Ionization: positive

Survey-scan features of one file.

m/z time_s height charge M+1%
247.131 149 3.7e1 - -
186.957 149 2.8e1 - -
281.104 149 1.6e1 - -
138.058 149 1.3e1 - -
139.026 150 1.1e1 - -
115.969 152 1.1e1 - -
145.931 153 1.5e1 - -
103.053 154 1.8e1 - -
107.051 155 1.9e1 - -
115.966 155 9.1e0 - -
111.021 156 2.1e1 - -
137.061 156 1.6e1 - -
117.933 157 1.1e1 - -
219.136 157 1.0e1 - -
369.096 158 9.1e0 - -
145.933 158 1.4e1 - -
111.024 159 1.9e1 - -
137.022 160 1.1e1 - -
203.143 160 2.9e1 - -
186.956 160 2.2e1 - -
355.108 161 2.1e1 - -
117.939 162 1.3e1 - -
221.126 163 2.8e1 - -
145.935 163 1.3e1 - -
154.994 164 1.1e1 - -
171.991 165 1.0e1 - -
115.971 165 1.0e1 - -
111.019 166 2.5e1 - -
112.960 166 1.7e1 - -
279.143 166 1.4e1 - -
186.959 167 3.1e1 - -
516.225 167 9.1e0 - -
159.028 168 1.7e1 - -
242.151 168 1.3e1 - -
156.974 168 1.1e1 - -
141.961 168 3.4e1 - -
243.133 168 1.3e1 - -
112.017 169 9.1e0 - -
110.019 170 1.0e1 - -
233.150 172 4.8e1 - -
132.106 173 1.9e1 - -
117.936 175 9.1e0 - -
231.172 175 2.3e1 - -
158.006 176 1.3e1 - -
126.962 176 9.1e0 - -
229.154 177 1.2e1 - -
115.970 177 1.2e1 - -
139.024 179 1.4e1 - -
111.983 182 1.4e1 - -
499.116 182 1.6e1 - -
141.961 185 5.1e1 - -
186.959 186 3.2e1 - -
229.157 187 3.5e1 - -
253.120 187 2.2e1 - -
111.985 187 1.4e1 - -
159.966 189 8.5e0 - -
145.935 189 1.3e1 - -
112.956 189 1.1e1 - -
110.021 190 1.0e1 - -
450.195 190 9.1e0 - -
100.511 192 9.1e0 - -
141.963 193 3.9e1 - -
169.978 193 1.1e1 - -
192.069 193 3.0e1 - -
206.105 193 1.9e1 - -
146.061 194 2.6e1 - -
307.171 194 3.0e1 - -
192.075 194 9.1e0 - -
411.094 195 2.8e1 - -
483.053 195 2.2e1 - -
406.139 195 1.6e1 - -
145.933 195 1.5e1 - -
186.955 197 2.5e1 - -
115.964 198 1.1e1 - -
158.011 198 1.1e1 - -
112.958 199 8.6e0 - -
156.970 200 9.1e0 - -
339.093 201 2.5e1 - -
169.977 201 1.3e1 - -
757.217 202 3.6e1 1 47
114.969 203 1.4e1 - -
111.983 204 2.2e1 - -
141.960 205 3.7e1 - -
115.967 206 1.5e1 - -
171.999 206 9.1e0 - -
395.131 207 1.1e1 - -
139.024 208 9.1e0 - -
128.954 209 4.9e1 - -
182.981 209 1.2e1 - -
114.971 209 1.4e1 - -
156.968 209 9.9e0 - -
381.124 210 1.3e1 - -
158.006 211 1.4e1 - -
110.018 211 1.1e1 - -
583.168 211 1.0e1 - -
100.509 212 1.1e1 - -
117.940 213 9.6e0 - -
111.020 213 3.0e1 - -
347.132 215 5.0e1 - -
141.959 215 3.2e1 - -
102.091 216 1.1e1 - -
111.018 216 2.9e1 - -
295.128 217 2.4e1 - -
158.006 217 1.3e1 - -
437.189 217 1.3e1 - -
607.616 217 2.1e1 - -
634.058 218 3.2e1 - -
597.152 218 1.4e1 - -
636.071 218 1.1e1 - -
613.139 218 3.5e1 - -
579.129 218 3.3e1 - -
693.073 218 1.8e1 - -
112.018 218 1.3e1 - -
139.030 218 1.1e1 - -
339.062 218 1.0e1 - -
693.090 219 3.0e1 - -
436.176 219 4.3e1 - -
438.179 219 1.6e1 - -
115.967 219 1.2e1 - -
171.996 219 9.1e0 - -
130.966 220 4.3e1 - -
110.020 220 1.2e1 - -
177.057 220 5.0e1 - -
293.113 222 1.2e1 - -
130.011 222 9.1e0 - -
449.110 222 3.3e1 - -
186.958 222 2.9e1 - -
145.934 222 1.2e1 - -
401.162 223 4.0e1 - -
616.271 223 9.1e0 - -
158.006 224 1.1e1 - -
128.954 225 4.7e1 - -
117.960 225 9.1e0 - -
111.987 225 1.6e1 - -
727.194 225 1.0e1 - -
110.022 226 9.1e0 - -
141.962 226 4.5e1 - -
114.971 227 1.2e1 - -
186.960 228 3.0e1 - -
171.990 228 1.1e1 - -
112.961 228 1.4e1 - -
110.017 228 1.2e1 - -
597.170 229 3.4e1 - -
634.569 229 1.0e1 - -
680.067 230 2.6e1 - -
681.067 230 1.9e1 - -
117.937 230 8.7e0 - -
115.966 231 1.6e1 - -
114.973 231 1.2e1 - -
727.205 231 3.4e1 - -
111.986 232 1.5e1 - -
115.969 232 1.3e1 - -
111.981 232 2.2e1 - -
406.166 232 2.0e1 - -
169.979 232 1.1e1 - -
609.113 232 8.8e0 - -
1161.314 233 1.7e1 - -
636.074 233 1.4e1 - -
608.623 233 9.1e0 - -
614.148 233 2.1e1 - -
158.007 234 1.3e1 - -
145.932 234 1.3e1 - -
302.208 234 1.1e1 - -
625.174 235 1.5e1 - -
114.971 235 1.0e1 - -
723.083 236 3.7e1 - -
644.149 237 2.9e1 - -
1221.312 237 2.5e1 - -
154.989 239 1.4e1 - -
640.768 240 9.1e0 - -
175.149 240 1.9e1 - -
112.959 240 1.5e1 - -
115.964 240 1.2e1 - -
582.148 241 1.4e1 - -
110.020 242 1.2e1 - -
435.980 242 3.9e1 - -
432.005 242 3.4e1 1 35
479.965 242 1.2e1 - -
353.051 243 3.8e1 - -
435.972 243 3.8e1 - -
726.016 243 3.1e1 1 55
139.023 243 1.1e1 - -
661.305 243 9.1e0 - -
664.092 244 1.4e1 - -
547.145 245 4.6e1 - -
111.984 245 1.8e1 - -
158.006 245 1.2e1 - -
141.959 246 3.1e1 - -
433.117 246 3.5e1 - -
435.022 247 1.3e1 - -
436.014 247 3.6e1 - -
361.050 247 2.6e1 - -
612.158 247 2.3e1 - -
438.987 247 1.6e1 - -
145.933 247 1.3e1 - -
611.165 248 4.5e1 - -
431.094 248 4.2e1 - -
171.997 248 1.5e1 - -
186.960 249 4.2e1 - -
112.959 250 1.4e1 - -
